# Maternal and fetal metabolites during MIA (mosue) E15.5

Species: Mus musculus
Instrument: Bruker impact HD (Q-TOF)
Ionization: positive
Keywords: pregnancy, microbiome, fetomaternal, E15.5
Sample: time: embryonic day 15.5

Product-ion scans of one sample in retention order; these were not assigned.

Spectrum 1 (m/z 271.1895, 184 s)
84.0725 (10), 126.0001 (9), 141.0949 (10), 152.1500 (11), 153.0478 (13), 173.9765 (11), 180.9899 (13), 190.9173 (9), 195.7714 (5), 197.8759 (11), 210.1969 (12), 228.9995 (13), 230.9606 (11), 237.9527 (13), 251.1971 (19), 252.1958 (10), 255.1501 (16), 256.2665 (15), 266.9134 (7), 271.1896 (100)

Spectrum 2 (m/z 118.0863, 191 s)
116.9729 (22), 117.0690 (15), 118.0051 (5), 118.0859 (100)

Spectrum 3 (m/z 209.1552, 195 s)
107.0617 (12), 125.9609 (8), 137.0581 (10), 149.0111 (9), 161.1021 (29), 162.0908 (10), 167.1070 (11), 170.9479 (11), 178.9963 (10), 184.9328 (11), 186.9345 (10), 193.1274 (10), 209.1531 (100)

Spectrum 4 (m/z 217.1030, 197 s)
128.9863 (5), 133.9254 (7), 135.9226 (10), 149.0095 (6), 151.9505 (8), 153.9423 (10), 161.8572 (5), 174.9588 (13), 183.0634 (7), 184.9506 (9), 185.0381 (11), 198.0450 (7), 217.1038 (100)

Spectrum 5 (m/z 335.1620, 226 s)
143.9950 (9), 152.0007 (8), 154.9860 (8), 162.9903 (10), 174.9009 (7), 181.0181 (7), 181.1114 (8), 207.9631 (9), 213.9442 (8), 217.9940 (10), 218.9906 (10), 260.1901 (9), 280.9215 (10), 286.8028 (7), 287.9192 (8), 291.9792 (13), 293.0915 (11), 315.1327 (13), 318.9340 (13), 324.8757 (8), 333.2102 (12), 335.1644 (100)

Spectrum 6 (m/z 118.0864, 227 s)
76.9361 (9), 118.0874 (100)

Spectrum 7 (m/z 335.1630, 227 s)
115.0565 (10), 162.9089 (10), 184.2005 (12), 209.1214 (8), 210.9688 (8), 213.0098 (7), 213.8840 (14), 240.0432 (16), 249.8849 (14), 257.9457 (13), 262.8374 (9), 268.8515 (8), 279.1889 (12), 292.0044 (11), 294.9048 (12), 298.2202 (11), 307.9547 (11), 333.3504 (10), 335.1628 (100)

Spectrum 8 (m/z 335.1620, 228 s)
127.0404 (11), 159.0799 (11), 163.0558 (18), 192.0259 (14), 194.1538 (17), 199.0247 (8), 204.9075 (7), 262.3174 (8), 285.8990 (15), 290.9944 (10), 310.8814 (12), 319.2786 (8), 333.1533 (5), 333.2029 (14), 335.1602 (100)

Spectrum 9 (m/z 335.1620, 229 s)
182.9619 (11), 183.0904 (7), 184.9920 (12), 211.0757 (7), 218.8566 (5), 222.0299 (7), 225.0040 (9), 256.9439 (10), 259.8797 (7), 262.9250 (12), 271.0583 (9), 276.0028 (9), 279.2005 (9), 312.8683 (11), 315.3531 (9), 317.0779 (5), 319.9057 (5), 331.2158 (6), 335.1599 (100)

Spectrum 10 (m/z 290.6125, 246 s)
115.0513 (58), 130.9854 (44), 130.9995 (58), 136.9342 (47), 149.0134 (51), 163.1214 (62), 166.0925 (44), 174.9489 (51), 176.0521 (47), 180.9561 (69), 181.0266 (51), 184.0720 (78), 198.9680 (75), 201.9347 (44), 223.0094 (62), 224.0634 (55), 228.9815 (45), 236.9321 (56), 239.8537 (45), 240.1006 (100), 280.9112 (69), 289.0690 (49)

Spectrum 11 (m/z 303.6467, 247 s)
104.1075 (91), 131.0045 (39), 132.0946 (27), 134.8645 (26), 135.1807 (43), 162.9471 (100), 167.0532 (36), 171.0090 (26), 180.9608 (76), 184.0716 (81), 185.0335 (34), 187.0242 (41), 210.9672 (25), 216.9822 (32), 225.0592 (27), 228.9678 (33), 231.0739 (46), 240.0946 (51), 244.0211 (30), 270.1096 (41), 294.1128 (29), 295.1474 (51)

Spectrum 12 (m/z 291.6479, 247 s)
104.1096 (63), 118.9193 (63), 130.0244 (34), 132.0036 (33), 135.1155 (34), 144.1023 (37), 154.9440 (34), 158.0412 (42), 162.9497 (48), 166.0643 (40), 167.0250 (52), 180.9578 (85), 184.0767 (100), 210.9695 (38), 233.0847 (47), 234.9621 (48), 236.9372 (51), 244.0323 (75), 249.9151 (33), 251.8845 (34), 269.0138 (37), 271.2478 (33)

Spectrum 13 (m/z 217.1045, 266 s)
133.9262 (20), 158.8915 (15), 188.7947 (6), 192.9128 (11), 211.0125 (11), 217.1030 (100)

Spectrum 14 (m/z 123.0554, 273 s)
95.0479 (4), 99.9446 (3), 115.9668 (3), 117.9796 (5), 123.0557 (100)

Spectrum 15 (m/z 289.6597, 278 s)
86.0979 (12), 95.0858 (12), 104.1054 (33), 109.0985 (16), 124.9997 (15), 140.9978 (11), 158.0393 (14), 181.0278 (20), 184.0713 (15), 212.9628 (13), 222.9467 (16), 240.1002 (100), 241.1029 (27), 252.9604 (12), 256.0041 (40), 256.0244 (45), 258.0042 (14), 265.2629 (18), 270.9646 (25), 272.9916 (12), 280.1294 (18), 281.1541 (14)

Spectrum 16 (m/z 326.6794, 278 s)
104.1048 (28), 158.0325 (32), 180.9557 (23), 184.0712 (52), 192.9574 (31), 195.0073 (28), 209.0980 (33), 210.9693 (29), 261.8973 (31), 280.3063 (21), 280.8686 (24), 281.1626 (43), 286.8901 (22), 290.1664 (100), 293.2132 (36), 293.2936 (27), 294.8596 (22), 310.3149 (56), 311.3246 (29), 321.2114 (68), 324.6899 (28), 326.6772 (71)

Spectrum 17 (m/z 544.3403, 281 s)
86.0982 (15), 104.1067 (35), 126.0058 (14), 184.0769 (12), 333.9453 (14), 346.1512 (14), 390.1880 (11), 405.8236 (11), 430.7584 (12), 442.7311 (16), 450.4848 (11), 450.9088 (11), 453.0927 (14), 457.2147 (11), 459.1205 (12), 460.8230 (11), 475.2097 (16), 485.2630 (60), 486.2655 (22), 498.4875 (18), 505.0553 (11), 544.3322 (100)

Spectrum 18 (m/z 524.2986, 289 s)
88.0450 (6), 104.1087 (7), 106.0521 (12), 124.9982 (6), 136.0673 (8), 155.0091 (8), 173.0232 (12), 184.0743 (50), 184.1191 (9), 203.1127 (7), 231.0565 (7), 265.2522 (7), 285.3034 (8), 339.2906 (46), 340.2874 (14), 341.2918 (6), 419.2469 (16), 489.7514 (7), 504.3517 (9), 506.2860 (7), 522.3536 (100), 524.2974 (26)

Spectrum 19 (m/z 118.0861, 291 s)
76.9298 (9), 112.9894 (6), 118.0853 (100)

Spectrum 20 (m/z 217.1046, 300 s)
89.0427 (6), 153.9393 (11), 170.9628 (7), 192.9980 (5), 193.9618 (7), 194.9852 (7), 204.7627 (4), 217.1053 (100)

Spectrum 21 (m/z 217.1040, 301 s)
84.9648 (7), 98.9745 (4), 100.9426 (3), 131.0802 (3), 133.9338 (8), 147.0800 (8), 151.9371 (6), 156.1428 (6), 167.0568 (8), 174.9572 (11), 177.0028 (4), 192.9704 (6), 217.1030 (100)

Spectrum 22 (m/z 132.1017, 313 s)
74.9373 (9), 86.0983 (40), 88.0062 (6), 90.9030 (9), 106.0131 (10), 110.0117 (7), 111.0214 (9), 112.0274 (6), 113.9625 (10), 116.9695 (5), 120.0191 (9), 132.1003 (100)

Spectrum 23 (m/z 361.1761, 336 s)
157.1024 (5), 159.1125 (8), 163.0772 (10), 173.9160 (8), 177.0137 (8), 205.0358 (7), 215.9387 (13), 234.0766 (6), 266.8401 (11), 271.8775 (8), 286.8481 (5), 298.8647 (6), 302.9247 (5), 313.8992 (7), 335.9151 (5), 355.9276 (7), 359.3732 (5), 361.1753 (100)

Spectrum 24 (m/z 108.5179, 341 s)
86.0047 (35), 86.8749 (23), 86.9913 (44), 87.0047 (94), 87.0214 (33), 95.0123 (48), 95.9853 (44), 96.0093 (100), 98.0100 (42), 99.9515 (41)

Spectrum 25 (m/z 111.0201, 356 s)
79.9963 (18), 87.0064 (61), 88.0044 (71), 96.0110 (29), 97.0086 (100), 97.0301 (12), 98.0139 (13), 99.0138 (22), 99.1043 (12), 100.0110 (14), 100.0280 (7), 101.0238 (8), 102.9562 (9), 105.0124 (27), 106.0157 (93), 107.0136 (25), 109.0157 (15), 109.1189 (13)

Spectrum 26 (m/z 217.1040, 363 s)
135.9142 (5), 151.9819 (6), 157.1969 (12), 165.1237 (9), 174.9661 (9), 194.9550 (4), 217.1059 (100)

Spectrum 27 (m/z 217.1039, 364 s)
90.9771 (6), 99.0784 (4), 129.0740 (5), 131.1382 (3), 133.9326 (25), 144.9727 (5), 151.9404 (9), 152.9389 (6), 153.9362 (4), 155.9726 (7), 156.8845 (5), 174.9552 (8), 175.0687 (7), 192.9667 (8), 210.0232 (4), 217.1046 (100)

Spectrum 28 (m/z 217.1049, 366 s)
105.0609 (8), 133.9291 (6), 151.9350 (5), 163.1500 (6), 163.9627 (6), 170.1189 (3), 174.8972 (7), 174.9559 (6), 177.0065 (7), 192.9637 (3), 193.0197 (11), 193.9514 (4), 195.0226 (5), 199.1706 (6), 200.0942 (4), 217.1049 (100)

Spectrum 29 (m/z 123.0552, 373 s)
80.0493 (7), 123.0558 (100)

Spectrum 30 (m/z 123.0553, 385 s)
113.9635 (11), 115.9634 (4), 123.0547 (100)

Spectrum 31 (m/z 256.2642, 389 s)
89.0577 (7), 102.0906 (9), 115.9607 (8), 120.9946 (10), 141.9790 (12), 155.1476 (9), 156.9578 (4), 165.9794 (8), 167.0683 (8), 193.9693 (7), 217.9432 (8), 232.8922 (7), 233.9031 (8), 239.1248 (9), 252.9104 (8), 256.2615 (100)

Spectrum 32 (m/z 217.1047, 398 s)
106.0282 (5), 159.0082 (6), 174.9050 (10), 174.9565 (9), 188.1223 (6), 217.1075 (100)

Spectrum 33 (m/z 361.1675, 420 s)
136.0586 (18), 142.9981 (25), 155.0046 (21), 157.0138 (28), 166.9986 (29), 174.9917 (58), 185.0087 (60), 189.0063 (29), 194.9712 (21), 203.0287 (16), 209.0084 (29), 215.0214 (25), 217.0456 (18), 221.0089 (28), 223.0258 (31), 225.0407 (29), 277.0803 (18), 279.0068 (18), 327.1309 (18), 342.1372 (17), 359.1732 (51), 361.1669 (100)

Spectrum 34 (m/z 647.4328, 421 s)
327.2140 (2), 343.1934 (100), 344.1944 (13), 345.1969 (4), 361.2047 (43), 362.2086 (5)

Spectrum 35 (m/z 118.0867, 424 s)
76.9322 (5), 118.0862 (100)

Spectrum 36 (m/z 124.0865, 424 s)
116.9710 (24), 124.0872 (100)

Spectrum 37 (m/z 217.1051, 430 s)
133.9353 (12), 148.0864 (5), 153.9408 (7), 174.9515 (5), 192.9990 (4), 207.1324 (14), 214.0085 (10), 217.1063 (100)

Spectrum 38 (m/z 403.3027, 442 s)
97.0544 (12), 151.0485 (9), 157.0261 (9), 158.9083 (16), 164.9305 (9), 171.1365 (100), 173.1505 (9), 239.2398 (11), 272.8533 (10), 273.0606 (12), 290.9070 (7), 297.2031 (10), 364.8168 (7), 368.9506 (12), 377.3279 (7), 378.0052 (10), 381.7833 (12), 384.3290 (9), 385.3500 (9), 398.7722 (7), 401.2281 (12), 401.2784 (11)

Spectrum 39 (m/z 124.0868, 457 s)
123.0561 (100), 123.0911 (20), 124.0422 (19), 124.0600 (29), 124.0876 (95)

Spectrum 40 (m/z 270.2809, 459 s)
80.9489 (7), 85.0950 (11), 97.1005 (8), 131.0846 (5), 137.0600 (7), 172.1697 (11), 194.1277 (5), 226.9589 (6), 230.1301 (7), 233.0480 (5), 251.2053 (9), 270.2782 (100)

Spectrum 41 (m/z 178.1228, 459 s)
91.0547 (5), 119.0479 (22), 149.0071 (9), 155.9747 (5), 168.0895 (6), 178.1245 (100)

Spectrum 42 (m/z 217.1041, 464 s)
99.8511 (5), 115.9608 (10), 131.0023 (5), 133.9287 (6), 151.9383 (9), 174.9581 (18), 217.1065 (100)

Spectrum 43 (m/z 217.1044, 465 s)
115.9561 (9), 151.9374 (10), 153.9373 (10), 169.9792 (7), 173.0660 (7), 177.0650 (7), 180.2193 (5), 192.9663 (9), 195.0166 (6), 217.1038 (100)

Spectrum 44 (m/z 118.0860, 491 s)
107.0351 (13), 118.0863 (100)

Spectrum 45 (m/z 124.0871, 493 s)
116.9726 (8), 124.0875 (100)

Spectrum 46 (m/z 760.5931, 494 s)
125.0018 (2), 144.0118 (4), 184.0734 (100), 185.0768 (8), 299.0114 (3), 376.8950 (2), 417.8153 (2), 438.9408 (2), 454.8529 (3), 496.3416 (2), 567.0228 (2), 577.5197 (3), 585.4779 (2), 663.8185 (2), 671.5349 (2), 700.0402 (2), 749.6951 (3), 757.5383 (4), 758.5648 (20)

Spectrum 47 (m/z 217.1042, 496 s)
135.8627 (17), 141.9603 (17), 213.1057 (16), 213.9732 (5), 217.1037 (100)

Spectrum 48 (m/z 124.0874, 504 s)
95.0463 (9), 105.9466 (5), 106.0264 (6), 108.9584 (10), 121.0572 (15), 124.0865 (100)

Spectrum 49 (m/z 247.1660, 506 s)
105.9011 (6), 106.8910 (6), 107.9682 (12), 111.0839 (11), 124.0870 (100), 149.0057 (15), 160.0638 (6), 189.1110 (9), 201.1243 (11), 201.9693 (8), 212.1357 (26), 220.7576 (5), 221.1637 (12), 238.1250 (12)

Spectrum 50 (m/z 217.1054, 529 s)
81.0799 (11), 84.9478 (4), 149.0128 (10), 151.9229 (6), 153.9339 (7), 174.9570 (11), 177.9602 (6), 192.9629 (7), 217.1038 (100)

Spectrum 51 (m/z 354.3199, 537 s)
77.0062 (9), 83.0841 (11), 113.0825 (12), 123.0834 (10), 124.0860 (10), 132.9876 (15), 135.0812 (10), 140.1157 (15), 140.8993 (15), 149.1084 (13), 152.9525 (9), 215.2260 (9), 244.8544 (9), 255.9881 (9), 313.2971 (13), 316.1070 (10), 331.2665 (20), 331.3052 (81), 332.3104 (29), 348.8096 (10), 349.3193 (15), 354.3215 (100)

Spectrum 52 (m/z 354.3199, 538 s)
97.0473 (12), 103.0578 (32), 105.0469 (13), 109.0486 (18), 115.0341 (11), 129.0727 (14), 131.0821 (13), 135.0881 (16), 147.0892 (12), 149.0795 (11), 158.0662 (12), 168.1124 (16), 184.0387 (12), 230.1405 (11), 312.9944 (13), 313.3021 (13), 314.2869 (29), 315.2967 (13), 326.6649 (13), 331.3040 (100), 332.3034 (16), 354.3193 (55)

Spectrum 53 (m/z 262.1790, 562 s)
133.0982 (44), 164.9177 (19), 170.0368 (64), 203.1416 (33), 233.8920 (21), 239.9924 (35), 241.0162 (41), 258.8532 (31), 262.1794 (100)

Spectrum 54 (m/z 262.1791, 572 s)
80.9484 (96), 113.9659 (36), 159.9480 (40), 210.8967 (49), 219.8902 (42), 222.8297 (55), 262.1754 (100)

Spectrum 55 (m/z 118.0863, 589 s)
94.9424 (8), 118.0862 (100)

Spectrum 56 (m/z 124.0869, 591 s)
83.0620 (3), 124.0870 (100)

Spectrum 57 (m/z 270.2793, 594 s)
140.1433 (8), 148.0860 (14), 197.0962 (5), 213.0131 (14), 259.3145 (8), 270.2798 (100)

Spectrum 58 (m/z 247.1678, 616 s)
109.1034 (7), 119.9670 (7), 124.0870 (100), 133.9276 (5), 178.1136 (8), 189.1114 (5), 247.1689 (66)

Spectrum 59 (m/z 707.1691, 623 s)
97.1051 (6), 184.0755 (32), 223.0695 (6), 225.0435 (8), 268.2996 (6), 286.0088 (5), 297.0872 (9), 299.0724 (12), 300.0577 (11), 301.0642 (8), 339.2858 (5), 340.3000 (5), 356.0689 (10), 371.1026 (13), 372.0996 (6), 373.1050 (6), 374.0791 (5), 447.1187 (16), 704.2086 (5), 704.5182 (9), 704.5679 (10), 707.1710 (100)

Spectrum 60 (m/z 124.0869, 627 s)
123.0542 (11), 123.0905 (12), 123.9614 (2), 124.0513 (2), 124.0863 (100)
